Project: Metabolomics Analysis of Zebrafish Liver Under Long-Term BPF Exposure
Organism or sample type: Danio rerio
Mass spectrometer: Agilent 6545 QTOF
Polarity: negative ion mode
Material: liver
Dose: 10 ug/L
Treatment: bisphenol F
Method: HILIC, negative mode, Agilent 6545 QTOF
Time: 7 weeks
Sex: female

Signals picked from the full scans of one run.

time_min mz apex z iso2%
4.68 78.9 9.1e3 - -
4.68 272.9 4.2e3 - -
4.68 254.9 3.7e3 1 -
4.68 252.9 3.4e3 - -
4.68 142.9 1.5e3 - -
4.68 332.9 5.2e2 - -
4.68 102.1 4.7e2 - -
4.73 202.1 2.9e3 1 -
4.77 155.0 9.5e2 - -
4.77 116.9 9.2e2 - -
4.77 171.0 8.2e2 - -
4.77 168.0 5.5e2 - -
4.77 115.1 5.3e2 - -
4.77 155.0 5.1e2 - -
4.79 173.0 2.4e3 - -
4.79 153.0 1.5e3 - -
4.79 171.0 1.1e3 - -
4.79 88.0 5.0e2 - -
4.79 215.0 4.8e2 - -
4.79 345.0 4.6e2 - -
4.81 146.1 1.1e3 - -
4.82 105.0 6.0e2 - -
4.84 171.1 1.6e3 - -
4.89 208.9 5.2e3 1 -
4.89 210.9 2.4e3 - -
4.89 286.9 7.1e2 - -
4.89 165.0 5.4e2 - -
4.91 229.0 3.0e3 - -
4.91 173.1 1.7e3 - -
4.91 131.0 7.1e2 - -
4.91 111.0 5.6e2 - -
4.92 227.0 9.0e3 1 -
4.92 99.0 6.7e3 - -
4.92 116.1 4.8e3 - -
4.92 246.1 1.1e3 - -
4.92 134.9 9.5e2 - -
4.92 209.0 6.2e2 - -
4.92 180.0 5.0e2 - -
4.94 97.0 2.0e4 - -
4.94 134.9 1.3e3 - -
4.94 132.9 9.2e2 - -
4.94 195.8 7.6e2 - -
4.94 226.0 5.6e2 - -
4.94 199.8 4.6e2 - -
4.96 173.0 8.6e3 1 14
4.96 212.0 1.1e3 - -
4.96 197.8 9.2e2 - -
4.96 113.0 6.8e2 - -
4.97 149.0 1.4e3 - -
4.99 114.1 9.0e3 1 -
4.99 179.1 2.8e3 - -
4.99 123.9 7.3e2 - -
5.01 133.0 6.7e2 - -
5.01 346.9 6.3e2 - -
5.01 348.9 6.0e2 - -
5.02 282.1 1.5e3 - -
5.02 125.9 6.1e2 - -
5.06 135.0 6.2e3 - -
5.09 138.0 4.2e3 - -
5.11 191.0 3.1e3 - -
5.11 129.0 2.3e3 - -
5.11 312.0 8.7e2 - -
5.12 220.1 6.7e2 - -
5.16 310.1 1.4e3 - -
5.16 132.0 1.1e3 - -
5.17 187.1 8.5e2 - -
5.19 337.9 1.4e3 - -
5.22 194.9 1.4e3 - -
5.22 209.0 7.2e2 - -
5.24 173.0 3.8e3 - -
5.24 116.9 1.1e3 - -
5.24 77.0 7.8e2 - -
5.24 339.9 5.9e2 - -
5.24 97.0 5.2e2 - -
5.24 173.1 4.8e2 - -
5.24 232.9 4.7e2 - -
5.26 95.0 1.2e4 - -
5.26 165.0 5.6e3 - -
5.26 154.9 6.8e2 - -
5.29 357.1 4.7e2 - -
5.31 165.0 9.1e3 - -
5.32 354.0 4.7e2 - -
5.34 180.1 2.1e3 - -
5.34 280.1 1.7e3 - -
5.34 115.1 5.7e2 - -
5.39 135.0 2.8e4 1 1
5.39 327.1 1.8e3 - -
5.39 309.0 1.2e3 - -
5.39 239.0 5.7e2 - -
5.39 335.0 5.0e2 - -
5.40 191.1 9.1e2 - -
5.42 145.0 6.2e2 - -
5.44 303.1 5.9e2 - -
5.47 167.0 1.0e4 1 -
5.47 335.1 2.1e3 - -
5.47 127.1 1.2e3 - -
5.47 185.0 7.0e2 - -
5.47 168.0 6.1e2 - -
5.52 102.1 1.6e3 - -
5.52 371.1 5.0e2 - -
5.54 395.1 4.0e3 1 -
5.55 403.0 1.6e3 1 -
5.55 429.1 6.1e2 - -
5.55 385.0 5.8e2 - -
5.57 171.0 2.0e3 - -
5.57 174.0 1.7e3 - -
5.57 407.1 1.3e3 - -
5.57 185.0 5.9e2 - -
5.59 415.1 1.1e4 1 3
5.59 99.0 3.3e3 - -
5.59 414.1 2.3e3 - -
5.59 307.0 6.1e2 - -
5.60 203.1 3.1e5 1 1
5.60 154.0 7.5e2 - -
5.62 113.0 2.6e3 - -
5.62 390.1 2.3e3 - -
5.62 487.1 1.3e3 - -
5.64 391.1 1.0e4 1 4
5.64 383.1 4.4e3 1 -
5.65 210.0 7.3e2 - -
5.69 85.0 6.9e2 - -
5.69 455.1 6.2e2 - -
5.70 173.1 7.5e2 - -
5.70 463.1 7.4e2 - -
5.72 245.0 1.1e4 1 -
5.72 367.1 6.0e3 1 -
5.72 104.0 4.2e3 - -
5.72 215.0 3.7e3 - -
5.72 175.0 1.7e3 - -
5.72 366.1 1.5e3 - -
5.74 376.1 5.3e2 - -
5.75 248.1 9.7e2 - -
5.77 784.2 2.0e3 1 -
5.77 147.0 1.6e3 - -
5.77 83.0 7.9e2 - -
5.79 344.1 8.4e2 - -
5.80 361.0 1.4e3 - -
5.80 189.0 6.0e2 - -
5.82 195.1 9.8e3 1 -
5.82 209.0 1.1e3 - -
5.82 353.1 5.6e2 - -
5.82 236.1 4.9e2 - -
5.84 217.0 1.1e3 - -
5.84 283.0 1.1e3 - -
5.84 227.0 9.8e2 - -
5.84 349.2 5.0e2 - -
5.85 85.0 7.0e2 - -
5.87 161.0 3.4e3 - -
5.90 179.1 2.3e4 1 2
5.90 89.0 1.5e4 1 -
5.90 165.0 9.6e3 - -
5.90 359.1 6.5e3 1 -
5.90 101.0 3.2e3 - -
5.90 143.0 2.1e3 - -
5.90 149.0 7.1e2 - -
5.90 242.1 5.4e2 - -
5.92 119.0 7.1e3 1 -
5.92 113.0 4.0e3 - -
5.92 71.0 3.9e3 - -
5.92 547.2 3.4e3 1 -
5.92 128.0 1.2e3 - -
5.92 160.1 1.1e3 - -
5.92 131.0 9.0e2 - -
5.92 546.2 8.1e2 - -
5.92 225.1 6.0e2 - -
5.92 85.0 5.8e2 - -
5.95 118.1 2.0e4 1 2
5.95 298.1 1.5e4 1 -
5.95 124.0 3.6e3 - -
5.95 174.0 3.0e3 - -
5.95 310.1 9.6e2 - -
5.95 383.1 7.3e2 - -
5.97 101.0 2.3e3 - -
5.97 146.0 8.4e2 - -
5.97 310.1 8.1e2 - -
5.99 304.1 2.7e3 - -
5.99 87.0 2.3e3 - -
5.99 363.1 1.7e3 - -
5.99 355.1 5.6e2 - -
5.99 74.0 5.6e2 - -
6.00 175.0 1.7e5 1 1
6.00 115.0 2.2e3 - -
6.02 351.1 7.3e3 1 -
6.05 88.0 2.1e4 1 -
6.05 130.1 1.1e4 1 -
6.05 359.0 2.2e3 1 -
6.07 300.0 5.9e3 1 -
6.07 358.0 6.0e2 - -
6.10 505.1 5.2e2 - -
6.12 124.0 5.4e5 1 3
6.12 249.0 5.6e4 1 6
6.12 80.0 1.2e4 1 6
6.12 499.1 4.7e3 1 16
6.12 624.1 1.8e3 - -
6.12 168.0 1.5e3 - -
6.12 320.1 1.3e3 - -
6.12 749.1 9.1e2 - -
6.12 874.1 6.3e2 - -
6.13 374.0 8.4e2 - -
6.15 506.1 7.5e2 - -
